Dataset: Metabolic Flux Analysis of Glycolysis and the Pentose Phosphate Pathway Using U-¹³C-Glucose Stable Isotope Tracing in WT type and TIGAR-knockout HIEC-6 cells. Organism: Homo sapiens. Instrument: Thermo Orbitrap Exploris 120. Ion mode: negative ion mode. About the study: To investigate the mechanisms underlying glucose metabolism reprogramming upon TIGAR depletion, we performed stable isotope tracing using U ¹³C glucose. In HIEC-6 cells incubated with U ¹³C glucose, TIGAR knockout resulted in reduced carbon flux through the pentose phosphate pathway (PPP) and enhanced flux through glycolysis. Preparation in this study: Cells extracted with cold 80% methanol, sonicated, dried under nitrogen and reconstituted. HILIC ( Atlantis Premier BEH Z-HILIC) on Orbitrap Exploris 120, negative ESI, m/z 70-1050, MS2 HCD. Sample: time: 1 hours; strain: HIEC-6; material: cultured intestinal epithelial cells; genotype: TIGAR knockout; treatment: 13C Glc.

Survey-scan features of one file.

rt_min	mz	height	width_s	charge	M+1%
5.67	448.8155	7.3e5	6	-	-
5.67	232.8556	1.7e5	3	-	-
5.68	196.9507	6.7e5	4	-	-
5.68	390.9003	1.7e6	5	-	-
5.68	296.8948	6.2e5	6	-	-
5.68	277.8613	3.5e5	5	-	-
5.68	330.8794	3.4e5	6	-	-
5.68	556.7866	3.2e5	4	-	-
5.68	706.8129	2.5e5	4	-	-
5.68	428.8558	1.7e5	2	-	-
5.69	488.8772	1.0e6	4	-	-
5.69	586.8542	6.3e5	4	-	-
5.69	610.7997	3.9e5	3	-	-
5.69	510.8591	2.8e5	5	-	-
5.69	544.7969	2.7e5	7	-	-
5.69	618.7853	2.4e5	3	-	-
5.69	606.7888	1.8e5	5	-	-
5.69	258.8507	1.0e6	5	-	-
5.69	412.8823	9.1e5	6	-	-
5.69	260.9390	4.6e5	5	-	-
5.69	199.8992	3.0e5	7	-	-
5.69	608.8361	2.7e5	3	-	-
5.69	436.8279	1.7e6	4	-	-
5.69	318.9199	3.4e5	5	-	-
5.69	634.7451	2.6e5	4	-	-
5.69	554.7789	1.9e5	4	-	-
5.69	169.9851	1.9e5	7	-	-
5.70	684.8307	6.6e5	2	-	-
5.70	202.0743	6.0e5	3	-	-
5.70	534.8048	4.1e5	4	-	-
5.70	120.0316	2.7e5	6	-	-
5.70	397.8897	2.6e5	6	-	-
5.70	689.6983	1.8e5	4	-	-
5.70	250.8662	3.7e5	8	-	-
5.71	468.8020	5.5e5	6	-	-
5.71	180.8827	5.8e5	6	-	-
5.71	232.9024	2.6e5	5	-	-
5.71	296.8694	1.8e5	3	-	-
5.71	448.8007	1.7e5	3	-	-
5.72	176.8899	1.4e6	7	-	-
5.72	254.9133	6.6e5	4	-	-
5.72	99.9257	1.8e5	3	-	-
5.72	234.0287	8.2e5	3	-	-
5.72	130.0874	2.8e5	37	-	-
5.72	470.7973	1.9e5	9	-	-
5.72	444.9526	1.7e5	2	-	-
5.73	174.9469	6.7e5	7	-	-
5.73	728.7944	2.5e5	2	-	-
5.73	85.0043	1.8e5	4	-	-
5.73	188.9534	1.7e5	2	-	-
5.73	274.8668	1.7e5	6	-	-
5.73	535.0372	1.0e6	2	1	22
5.73	232.0130	3.4e5	3	-	-
5.73	374.9109	2.4e5	7	-	-
5.73	546.7926	1.7e5	2	-	-
5.73	152.9864	4.3e5	2	-	-
5.73	180.8885	2.9e5	8	-	-
5.73	178.8893	1.8e5	3	-	-
5.74	196.8900	1.0e6	5	-	-
5.74	134.8946	8.1e5	2	-	-
5.74	212.9104	3.7e5	21	-	-
5.74	168.9206	5.0e5	4	-	-
5.74	168.9893	3.4e5	24	-	-
5.74	293.0983	2.7e5	3	-	-
5.74	199.8510	1.9e5	3	-	-
5.75	616.1501	1.5e6	2	1	18
5.75	388.0651	9.0e5	2	-	-
5.75	532.8411	4.7e5	8	-	-
5.75	664.7559	3.3e5	3	-	-
5.75	293.1793	1.7e5	6	-	-
5.75	96.9602	1.2e6	3	-	-
5.75	336.8875	8.9e5	8	-	-
5.75	434.8642	8.6e5	8	-	-
5.75	391.0751	7.8e5	2	-	-
5.75	290.0882	4.7e5	2	-	-
5.75	322.0445	3.0e5	1	-	-
5.75	386.0494	2.0e5	2	-	-
5.76	236.0443	3.5e5	2	-	-
5.76	630.8179	2.9e5	7	-	-
5.76	554.8230	2.6e5	8	-	-
5.76	116.9285	1.8e6	1	-	-
5.76	96.9603	1.1e6	1	-	-
5.76	318.8768	3.8e5	13	-	-
5.76	265.1479	3.2e5	5	-	-
5.76	196.9043	2.5e5	8	-	-
5.77	588.7609	2.2e5	5	-	-
5.77	882.6909	1.8e5	2	-	-
5.77	214.9059	1.8e5	4	-	-
5.77	194.9056	3.8e5	1	-	-
5.77	456.8463	2.6e5	8	-	-
5.77	601.7144	2.1e5	5	-	-
5.77	687.7354	2.0e5	5	-	-
5.78	336.8280	2.5e5	5	-	-
5.78	247.0320	3.1e5	2	-	-
5.78	589.7587	2.8e5	7	-	-
5.78	262.8145	2.1e5	6	-	-
5.78	196.8901	5.9e5	3	-	-
5.78	561.0165	2.0e5	1	-	-
5.79	179.8844	1.4e6	2	-	-
5.79	194.9058	6.6e5	1	-	-
5.79	563.0322	6.1e5	2	-	-
5.79	117.9287	3.9e5	4	-	-
5.79	241.0120	2.5e5	2	-	-
5.79	114.9341	2.3e5	3	-	-
5.79	179.8919	1.9e5	2	-	-
5.79	570.0650	1.8e6	2	-	-
5.79	576.0847	1.7e6	2	1	7
5.79	691.0268	1.1e6	2	1	14
5.79	593.0498	6.6e5	2	1	13
5.79	567.0366	5.2e5	2	-	-
5.79	354.8385	4.1e5	6	-	-
5.79	823.9397	3.7e5	2	1	36
5.79	713.0087	2.9e5	2	-	-
5.79	323.0287	2.9e5	2	-	-
5.79	545.9810	2.7e5	3	-	-
5.79	822.9414	2.7e5	2	-	-
5.79	575.0813	2.3e5	2	-	-
5.79	99.9257	2.0e5	3	-	-
5.79	664.9734	1.9e5	2	-	-
5.80	670.9933	5.6e5	2	-	-
5.80	191.9838	5.4e5	4	-	-
5.80	685.0064	3.6e5	2	1	23
5.80	535.0374	2.4e5	2	-	-
5.80	587.0296	1.8e5	2	-	-
5.80	276.8151	6.1e5	5	1	16
5.80	168.9813	3.6e5	3	-	-
5.81	141.0170	9.2e5	7	-	-
5.81	158.9391	8.3e5	5	-	-
5.81	78.9599	2.9e5	3	-	-
5.81	98.9490	2.1e5	25	-	-
5.81	180.8999	3.9e5	9	-	-
5.81	179.8920	3.3e5	3	-	-
5.81	190.9860	3.1e5	7	-	-
5.81	99.9257	2.8e5	2	-	-
5.81	755.0745	1.8e5	2	-	-
5.82	363.0195	2.7e5	2	-	-
5.82	362.9522	5.4e5	2	-	-
5.82	259.0225	3.4e5	2	-	-
5.82	192.0181	3.0e5	2	-	-
5.82	308.0055	2.4e5	2	-	-
5.82	531.0924	2.1e5	2	-	-
5.82	431.0389	2.1e5	4	-	-
5.82	275.1249	1.9e5	2	-	-
5.82	547.9230	1.9e5	3	-	-
5.82	385.0014	1.9e5	3	-	-
5.82	377.0336	1.9e5	2	-	-
5.83	210.0285	9.2e5	2	-	-
5.83	363.9645	5.1e5	2	-	-
5.83	362.9733	4.2e5	2	-	-
5.83	191.0197	3.9e5	5	-	-
5.83	193.0265	2.8e5	3	-	-
5.83	421.0644	2.6e5	1	-	-
5.83	361.9577	2.4e5	2	-	-
5.83	172.0008	2.2e5	3	-	-
5.83	272.9263	2.1e5	4	-	-
5.83	217.0829	2.0e5	2	-	-
5.83	120.9809	1.8e5	2	-	-
5.83	363.9251	1.7e5	2	-	-
5.83	136.8917	1.4e6	4	-	-
5.83	345.0088	9.5e5	12	-	-
5.83	117.9287	6.1e5	2	-	-
5.83	358.9477	6.1e5	2	-	-
5.83	201.0255	4.5e5	9	-	-
5.83	329.9875	3.0e5	2	-	-
5.83	328.9468	1.9e5	2	-	-
5.83	194.9465	1.3e6	2	-	-
5.83	199.8510	9.5e5	4	-	-
5.83	427.9643	2.7e5	2	-	-
5.84	274.8722	1.5e6	7	-	-
5.84	218.9422	3.6e5	8	-	-
5.85	216.8577	4.1e5	1	-	-
5.85	275.8722	2.5e5	8	-	-
5.86	117.9287	8.0e5	2	-	-
5.86	256.8617	4.1e5	7	-	-
5.86	276.8205	7.9e5	12	-	-
5.86	352.8495	1.8e5	5	-	-
5.87	445.0531	1.2e6	2	1	14
5.87	213.9083	5.5e5	13	-	-
5.87	134.0472	2.6e5	8	-	-
5.87	191.9838	6.1e5	6	1	9
5.87	192.9114	3.9e5	3	-	-
5.87	218.8579	3.6e5	15	-	-
5.88	292.8367	6.6e5	12	1	19
5.88	132.9002	3.0e5	8	-	-
5.88	215.8595	2.7e5	14	-	-
5.88	176.8952	4.2e5	3	-	-
5.88	165.0193	2.9e5	1	-	-
5.89	136.8917	1.8e6	4	-	-
5.89	316.7790	7.6e5	10	1	31
5.89	86.0328	4.5e5	1	-	-
5.89	130.0227	4.0e5	1	-	-
5.89	154.9656	3.2e5	3	-	-
5.89	121.0295	2.2e5	2	-	-
5.90	372.8084	2.0e5	11	-	-
5.90	85.0295	1.2e6	2	-	-
5.90	129.0194	1.1e6	2	-	-
5.90	86.0328	8.3e5	2	1	13
5.90	141.0169	7.6e5	5	-	-
5.90	265.0426	6.9e5	3	-	-
5.90	173.0091	5.1e5	2	-	-
5.90	111.0088	3.4e5	3	-	-
5.90	175.0158	3.1e5	2	1	21
5.90	395.9817	2.7e5	2	-	-
5.90	277.8206	2.2e5	12	-	-
5.91	130.0227	7.2e5	2	1	14
5.91	388.9582	4.7e5	2	1	13
5.91	296.0565	3.7e5	3	-	-
5.91	112.0121	2.4e5	2	-	-
5.91	289.0330	5.6e5	2	-	-
5.92	192.9113	5.1e5	2	-	-
5.92	194.9008	3.7e5	3	-	-
5.92	200.8511	2.3e5	9	-	-
5.92	71.0139	2.0e5	2	-	-
5.93	114.9341	4.7e5	7	-	-
5.94	141.0169	8.8e5	2	-	-
5.94	191.9838	6.1e5	1	-	-
5.94	138.9707	1.9e5	2	-	-
5.95	176.8952	6.6e5	1	-	-
5.95	200.8511	2.4e5	2	-	-
5.96	194.9010	2.7e5	3	-	-
5.97	135.8948	7.0e5	10	-	-
5.97	158.9393	6.7e5	2	-	-
5.97	191.9838	6.1e5	3	-	-
5.97	118.9269	3.2e5	10	-	-
5.97	289.0330	6.2e5	2	1	10
5.97	271.9261	4.7e5	2	1	10
5.97	387.1174	3.4e5	3	-	-
5.97	388.9582	2.7e5	2	1	8
5.98	440.1324	2.3e5	2	1	24
5.99	117.9287	1.2e6	8	-	-
5.99	199.8510	1.0e6	9	-	-
5.99	176.8952	8.8e5	2	-	-
5.99	192.9114	8.5e5	5	-	-
5.99	189.0517	7.5e5	2	1	7
5.99	200.8512	2.3e5	4	-	-
5.99	402.9949	3.5e5	4	-	-
6.00	203.0673	4.1e5	2	-	-
6.00	216.8584	2.5e5	2	-	-
6.00	132.9002	3.4e5	6	-	-
6.00	350.8604	2.4e5	9	1	33
6.01	236.9768	3.4e5	49	-	-
6.01	168.0431	5.3e5	1	-	-
6.01	190.9860	2.7e5	21	-	-
6.02	273.8831	5.6e5	14	1	13
6.02	274.8799	1.9e5	12	-	-
6.02	191.9838	6.8e5	1	-	-
6.02	319.0436	4.2e5	2	1	10
6.03	132.0303	2.3e5	2	-	-
6.04	176.8953	1.3e6	3	-	-
6.04	196.9044	3.2e5	11	1	21
6.04	177.8953	1.9e5	10	-	-
6.04	132.9002	3.3e5	2	-	-
6.04	194.8999	1.7e5	4	-	-
6.05	99.9257	4.4e5	14	-	-
6.05	236.9528	8.1e5	9	-	-
6.05	196.9027	5.8e5	10	-	-
6.05	133.0143	5.7e5	3	-	-
6.05	242.0799	4.1e5	5	1	10
6.05	177.9031	4.0e5	7	-	-
6.06	191.0198	2.4e5	7	-	-
6.06	536.0688	7.3e5	2	1	18
6.07	114.9341	8.9e5	9	-	-
6.07	118.9269	4.5e5	1	-	-
6.07	115.0037	2.6e5	6	-	-
6.07	158.9391	1.2e6	2	-	-
6.08	117.9287	1.8e6	7	-	-
6.08	176.8953	1.3e6	3	-	-
6.08	192.9114	1.3e6	7	-	-
6.08	141.0169	8.7e5	3	-	-
6.08	118.9269	4.6e5	4	-	-
6.09	236.9713	1.2e6	31	-	-
6.10	141.0169	8.1e5	4	-	-
6.10	199.8510	7.3e5	4	-	-
6.10	319.0436	3.1e5	2	-	-
6.10	259.0225	2.2e5	4	-	-
6.10	265.0426	1.3e6	3	-	-
6.11	176.8953	1.1e6	2	-	-
6.11	114.9341	7.1e5	2	-	-
6.11	132.9002	3.5e5	1	-	-
6.11	331.9276	3.3e5	4	-	-
6.11	192.9114	1.2e6	2	-	-
6.11	158.9391	1.1e6	3	-	-
6.12	168.9893	3.3e5	7	-	-
6.12	215.8594	2.6e5	2	-	-
6.12	178.8842	2.3e5	2	-	-
6.12	350.8605	1.8e5	2	-	-
6.12	168.0431	1.1e6	2	-	-
6.12	364.9677	3.5e5	3	1	11
6.14	199.8510	1.6e6	2	-	-
6.14	158.9391	1.1e6	2	-	-
6.14	135.8948	1.1e6	4	-	-
6.14	179.8825	8.5e5	1	-	-
6.14	516.1067	8.2e5	2	1	17
6.14	274.8723	4.8e5	3	-	-
6.14	178.8843	3.8e5	2	-	-
6.14	137.8919	3.8e5	16	-	-
6.14	178.8441	3.2e5	8	-	-
6.14	180.8421	2.7e5	9	-	-
6.14	213.8989	2.5e5	3	-	-
6.14	236.8168	1.8e5	2	-	-
6.14	259.8394	1.7e6	1	-	-
6.14	194.9274	1.0e6	1	-	-
6.14	197.8855	8.1e5	2	1	12
6.14	278.8096	6.0e5	2	1	17
6.14	314.7846	5.6e5	2	1	23
6.14	99.9257	4.5e5	24	-	-
6.14	372.8084	4.2e5	2	1	33
6.14	98.9559	4.1e5	2	-	-
6.14	200.8511	3.3e5	2	-	-
6.14	194.8910	3.3e5	2	-	-
6.14	197.8949	3.1e5	3	-	-
6.14	174.9374	3.0e5	2	-	-
6.14	198.8811	3.0e5	2	-	-
6.14	318.8675	2.7e5	2	1	27
6.14	404.9042	2.4e5	2	1	27
6.14	336.8781	2.3e5	3	1	25
6.14	260.8395	2.0e5	1	-	-
6.14	374.7974	2.0e5	1	-	-
6.14	356.7869	2.0e5	2	-	-
6.14	198.8838	1.9e5	1	-	-
6.14	376.7457	1.9e5	2	-	-
6.15	276.8205	1.8e6	2	1	27
6.15	292.8367	1.7e6	3	1	12
6.15	114.9341	7.2e5	1	-	-
6.15	132.9002	4.8e5	3	-	-
6.15	234.8199	4.2e5	2	-	-
6.15	215.8595	4.1e5	3	1	11
6.15	274.8261	2.5e5	2	-	-
6.15	297.8288	2.2e5	2	-	-
6.15	130.0874	2.0e5	34	-	-
6.15	218.8519	1.6e6	5	1	9
6.15	354.7978	2.5e5	2	1	35
6.15	197.8565	1.8e5	4	-	-
6.16	594.0950	3.5e5	3	1	13
6.16	200.8588	2.0e5	3	-	-
6.16	588.0750	6.9e5	2	1	21
6.16	118.9269	4.6e5	5	-	-
6.16	118.9328	1.8e5	16	-	-
6.17	176.8953	1.1e6	2	-	-
6.17	158.9391	8.4e5	4	1	3
6.17	194.9007	2.1e5	8	-	-
6.18	96.9696	1.0e6	7	-	-
6.18	114.9341	7.4e5	10	-	-
6.18	191.9838	6.7e5	2	-	-
6.20	117.9287	1.6e6	2	-	-
6.20	191.9839	6.2e5	3	-	-
6.20	168.9893	3.4e5	3	-	-
6.20	192.9114	1.1e6	4	-	-
6.20	196.9026	5.2e5	27	-	-
6.20	190.9860	2.1e5	3	-	-
6.21	141.0169	8.8e5	1	-	-
6.21	132.9002	4.8e5	5	-	-
6.21	485.1988	2.2e5	8	1	29
6.21	238.9688	2.1e5	31	-	-
6.22	117.9287	1.6e6	2	-	-
6.22	192.9114	1.1e6	7	-	-
6.22	259.0224	3.0e5	2	-	-
6.23	176.8953	9.5e5	4	-	-
6.24	134.0472	6.6e5	1	-	-
6.24	196.8948	1.4e6	1	-	-
6.25	158.9391	9.3e5	2	-	-
6.25	178.8842	3.2e5	1	-	-
6.25	275.0885	2.1e5	2	-	-
6.25	199.8510	1.2e6	6	-	-
6.26	566.9256	3.0e5	4	-	-
6.26	682.8651	3.0e5	8	1	33
6.26	499.9526	2.2e5	4	-	-
6.26	644.9093	2.1e5	7	-	-
6.26	296.8202	8.8e5	5	1	24
6.26	280.4504	8.3e5	4	1	9
6.26	621.9292	6.2e5	5	-	-
6.26	660.8832	5.0e5	7	1	26
6.26	544.9321	3.3e5	2	-	-
6.26	426.8537	3.1e5	5	-	-
6.26	623.9240	2.9e5	4	1	21
6.26	592.9958	2.9e5	3	-	-
6.26	556.4228	2.4e5	4	2	59
6.26	605.9133	2.3e5	3	1	26
6.26	573.3987	2.3e5	6	-	-
6.26	815.9050	2.1e5	3	-	-
6.26	643.9115	1.9e5	7	-	-
6.26	203.0230	1.8e5	8	-	-
6.26	826.8924	1.7e5	3	2	139
6.27	280.9493	1.3e6	5	2	24
6.27	274.8722	1.3e6	4	-	-
6.27	197.8950	9.7e5	4	1	17
6.27	193.0264	3.0e5	2	1	19
6.27	198.8932	2.6e5	4	-	-
6.27	549.9400	2.6e5	4	-	-
6.27	278.8095	1.7e5	4	-	-
6.27	426.0222	1.7e6	4	1	14
6.27	263.4753	1.5e6	4	2	19
6.27	158.9391	1.3e6	3	-	-
6.27	178.8843	1.2e6	3	-	-
6.27	511.0052	1.1e6	4	1	7
6.27	482.9395	9.9e5	5	-	-
6.27	527.9578	8.7e5	4	1	25
6.27	584.8880	7.4e5	8	1	20
6.27	217.0030	7.1e5	7	1	11
6.27	562.4072	6.3e5	4	1	59
